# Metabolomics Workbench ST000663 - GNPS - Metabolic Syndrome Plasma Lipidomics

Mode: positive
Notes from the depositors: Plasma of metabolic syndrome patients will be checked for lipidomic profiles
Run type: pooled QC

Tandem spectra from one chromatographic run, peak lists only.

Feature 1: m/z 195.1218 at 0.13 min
54.986:1 56.963:3 71.949:4 88.931:16 89.055:9 89.067:1 95.044:4 98.970:34 108.049:2 114.945:11 116.961:100 116.984:3 133.072:3 133.088:4 134.970:9 135.037:1 136.047:1 158.987:18 159.021:6 176.996:14 177.039:4 177.094:5

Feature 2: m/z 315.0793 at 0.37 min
96.920:4 98.975:8 112.896:24 112.906:9 114.894:9 135.005:14 150.976:85 180.887:25 196.868:44 196.884:8 198.870:11 217.108:12 233.077:17 254.911:50 315.075:100

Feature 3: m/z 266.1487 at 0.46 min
59.053:1 103.011:5 153.044:1 156.037:1 165.009:19 231.105:2 249.166:4 266.152:100

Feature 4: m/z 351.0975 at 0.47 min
217.023:4 252.928:2 317.053:11 351.098:100

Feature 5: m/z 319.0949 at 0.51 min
91.053:2 98.977:6 107.089:2 115.057:1 116.986:1 136.936:6 138.921:1 142.079:2 145.066:5 154.934:6 154.949:1 155.086:1 170.889:1 172.944:7 196.953:10 198.863:2 198.949:14 201.085:2 214.868:2 214.884:2 214.953:13 214.999:4 230.114:1 232.964:1 240.985:8 256.928:2 258.964:2 258.989:6 259.002:2 277.133:1 319.092:100

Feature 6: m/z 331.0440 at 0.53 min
56.967:4 91.056:2 124.007:4 126.019:2 128.002:4 137.040:1 138.024:2 139.018:1 149.023:2 150.025:2 151.022:1 153.033:2 156.036:2 163.053:1 165.035:2 179.049:2 181.027:1 181.064:9 183.045:3 195.043:3 199.071:1 206.089:1 207.043:11 209.021:2 213.057:2 225.054:26 227.035:2 241.048:1 243.064:7 251.032:10 269.044:22 271.018:2 287.055:40 305.061:2 314.147:2 331.044:100

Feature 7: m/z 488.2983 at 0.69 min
74.098:25 119.085:17 119.093:3 415.215:12 428.005:9 488.294:100

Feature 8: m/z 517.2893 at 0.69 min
86.064:1 100.120:1 102.129:74 103.088:21 103.131:10 119.089:1 135.081:3 415.194:8 415.212:20 457.156:6 517.288:100

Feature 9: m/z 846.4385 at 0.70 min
119.086:10 135.081:3 281.138:6 295.115:1 397.200:1 415.210:100 432.237:47 846.438:19

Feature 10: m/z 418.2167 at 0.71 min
119.087:51 120.090:44 121.095:23 135.081:2 235.960:6 256.967:9 418.221:100

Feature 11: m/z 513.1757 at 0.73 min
124.991:6 191.036:2 233.055:4 259.063:5 277.077:2 390.978:4 390.991:4 408.977:19 453.154:27 453.173:4 471.172:7 513.177:100

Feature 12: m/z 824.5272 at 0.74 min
119.087:14 135.083:3 281.137:14 295.122:6 415.209:100 416.218:6 417.210:4 432.235:79 437.192:6 438.205:13 453.190:1 702.164:7 762.131:2 824.523:8

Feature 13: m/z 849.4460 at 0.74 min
119.085:26 120.089:13 135.079:6 136.087:7 138.030:3 283.140:5 415.211:56 415.234:3 416.214:67 417.221:100 418.224:51 432.234:23 432.255:11 433.246:53 434.249:61 435.227:3 435.249:13 725.103:2 849.450:19

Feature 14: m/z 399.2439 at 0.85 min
57.072:2 59.063:1 101.098:2 143.007:1 173.094:3 174.936:3 180.978:2 190.889:1 199.073:16 214.951:5 214.965:2 216.949:3 256.964:34 274.971:2 274.981:4 299.162:38 338.967:81 339.045:4 356.976:16 399.247:100

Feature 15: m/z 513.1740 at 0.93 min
185.009:16 233.050:6 289.068:3 321.027:3 390.972:42 421.147:16 450.925:16 453.161:44 501.672:13 513.173:100

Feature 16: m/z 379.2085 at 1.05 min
98.978:4 149.026:12 154.931:9 172.944:10 196.952:3 198.958:7 214.267:3 214.954:100 214.989:2 216.954:2 232.963:26 256.964:27 256.998:13 257.972:7 258.914:2 258.939:4 258.958:28 260.962:5 274.972:8 275.007:27 276.957:4 276.975:7 294.973:2 296.953:3 318.980:5 334.999:4 337.016:3

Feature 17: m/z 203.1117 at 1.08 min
61.932:2 82.999:53 101.008:100 102.009:5 111.016:4 119.021:16 119.083:4 125.016:3 125.030:2 143.020:27 143.036:5 143.054:36 161.026:6 161.070:9 161.963:5 185.081:8 186.114:6 188.126:6

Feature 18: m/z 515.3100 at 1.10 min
59.065:15 59.082:4 316.889:10 332.868:10 366.899:10 452.948:9 454.945:3 515.315:100

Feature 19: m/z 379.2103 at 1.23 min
98.975:2 101.057:2 119.068:3 121.037:1 145.904:2 149.024:14 154.931:8 172.944:13 196.945:8 196.964:3 198.956:3 214.954:100 216.939:2 230.905:3 230.990:1 232.961:15 256.962:31 257.003:10 257.972:3 258.942:8 258.964:8 258.975:2 267.046:2 267.088:2 274.879:3 274.970:14 274.996:2 275.011:9 276.968:19 318.882:3 318.938:1 318.965:6 319.002:13 319.155:4 337.002:4 379.207:5

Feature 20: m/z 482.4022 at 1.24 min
86.096:4 89.061:4 124.998:3 133.087:6 177.104:1 177.119:5 184.073:100 195.123:3 207.036:5 209.032:3 210.987:3 223.078:10 224.070:3 225.051:4 256.968:7 257.007:1 281.037:3 281.050:18 283.048:12 283.179:38 299.077:10 316.957:5 332.933:3 355.072:7 359.983:6 373.094:4 379.013:1 422.043:2 447.106:6 464.288:5 465.097:5 465.111:2 465.371:21 482.400:63

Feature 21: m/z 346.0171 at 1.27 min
113.111:2 115.125:6 115.133:1 124.967:5 143.013:5 154.026:11 212.036:4 214.051:8 242.009:3 284.017:14 302.032:38 329.006:3 346.021:100

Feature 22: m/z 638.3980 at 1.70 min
104.103:1 184.072:34 419.183:3 478.256:10 534.284:8 534.294:4 554.288:6 578.315:17 587.042:2 621.298:6 638.398:100

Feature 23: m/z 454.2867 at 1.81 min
62.058:2 141.088:18 149.022:41 227.945:2 313.270:100 316.112:3 413.271:12 419.251:6 436.281:17 454.292:79

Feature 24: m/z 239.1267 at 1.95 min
59.053:15 77.038:7 82.997:2 89.062:6 98.978:5 100.974:5 105.034:42 112.921:2 117.088:4 123.047:4 136.927:7 152.126:3 159.003:2 161.003:4 163.075:100 166.076:1 169.099:2 177.044:3 178.980:2 179.132:5 180.980:3 193.155:3 194.140:2 203.112:2 221.148:6 222.133:3 222.158:2 239.128:25

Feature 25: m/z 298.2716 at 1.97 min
136.922:36 136.939:16 175.096:36 177.964:9 196.920:100

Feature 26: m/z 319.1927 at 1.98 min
214.953:100

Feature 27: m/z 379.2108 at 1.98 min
98.980:2 149.020:10 149.031:5 154.931:6 172.943:12 196.945:9 214.953:74 232.964:17 249.073:2 256.968:33 257.000:7 258.955:20 258.972:5 275.012:21 276.981:15 293.028:2 319.171:6 319.193:100 319.217:17 337.012:14 337.206:26 379.214:7

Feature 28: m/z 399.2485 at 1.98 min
57.071:5 59.066:2 101.098:5 199.073:31 256.963:46 299.160:58 338.971:73 399.244:100

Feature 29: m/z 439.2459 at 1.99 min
59.066:1 88.112:2 101.021:2 107.086:2 113.060:3 119.082:3 133.066:9 135.079:6 149.097:1 159.115:8 161.132:2 170.889:2 178.114:3 207.104:6 214.954:25 232.955:2 240.148:3 249.165:3 256.878:3 256.961:14 258.969:7 263.126:11 274.891:2 274.905:2 318.963:6 319.195:100 319.243:2 334.980:3 336.972:3 337.014:2 337.206:21 378.960:4 379.203:4 379.224:6 422.358:6 439.245:47

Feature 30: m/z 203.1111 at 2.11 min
83.000:50 98.975:6 101.009:100 101.950:4 119.019:18 120.944:2 125.027:8 143.021:36 143.038:5 143.053:26 159.091:3 161.029:10 161.068:46 161.969:19 173.113:11

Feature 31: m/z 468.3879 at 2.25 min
133.086:5 283.172:49 408.178:9 451.350:3 451.362:21 468.381:100

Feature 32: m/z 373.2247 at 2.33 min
59.065:14 109.067:3 119.086:3 166.077:4 172.937:16 190.905:8 214.954:39 261.077:15 263.235:40 271.939:81 295.178:5 295.199:87 313.003:22 313.199:84 330.932:22 332.007:28 355.216:17 356.112:100

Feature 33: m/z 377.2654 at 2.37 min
98.975:4 196.917:1 214.953:3 232.965:1 256.963:100 274.974:29 292.987:2 316.985:3 317.022:2 377.265:38

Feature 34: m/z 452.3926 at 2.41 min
57.077:3 88.125:11 89.065:7 97.063:11 133.085:39 239.147:100 269.959:6 434.317:16

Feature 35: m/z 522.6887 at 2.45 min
88.114:2 102.128:2 104.106:21 149.021:5 166.061:3 184.073:100 258.104:3 500.792:5 504.342:42

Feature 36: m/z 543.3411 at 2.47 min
86.100:1 104.108:10 162.948:3 180.960:1 184.076:1 236.980:1 240.100:1 286.945:1 290.941:1 316.958:1 341.300:3 346.007:1 395.174:1 395.195:1 413.184:1 437.195:1 439.192:1 447.217:2 457.174:1 459.220:1 477.226:1 503.250:2 506.287:3 506.359:15 513.807:7 543.342:100

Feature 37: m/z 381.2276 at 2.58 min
98.978:2 112.923:3 130.932:4 149.027:2 154.933:7 156.948:2 172.943:67 188.886:4 188.972:1 190.954:6 200.971:5 214.955:21 214.990:13 215.011:4 216.935:15 232.963:4 233.000:14 240.988:3 258.875:2 258.941:3 258.980:7 259.003:3 260.958:39 261.028:3 276.972:4 276.993:7 278.940:1 278.969:7 320.979:6 321.009:1 321.028:2 321.209:100 338.980:2 339.005:2 339.222:30 381.225:27

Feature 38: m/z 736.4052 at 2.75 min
83.088:1 100.113:25 100.130:4 184.080:2 736.402:100

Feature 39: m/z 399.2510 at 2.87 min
55.060:5 57.070:2 59.062:8 101.094:3 101.099:18 141.036:6 173.096:4 190.943:9 199.074:62 199.097:7 214.952:11 256.962:59 274.989:5 282.128:5 294.951:23 299.156:64 299.169:46 338.962:100 356.977:29

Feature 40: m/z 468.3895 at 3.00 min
88.118:14 89.056:5 127.121:11 133.091:6 149.027:2 283.175:52 408.029:13 415.315:3 424.001:7 451.213:18 451.358:11 468.395:100
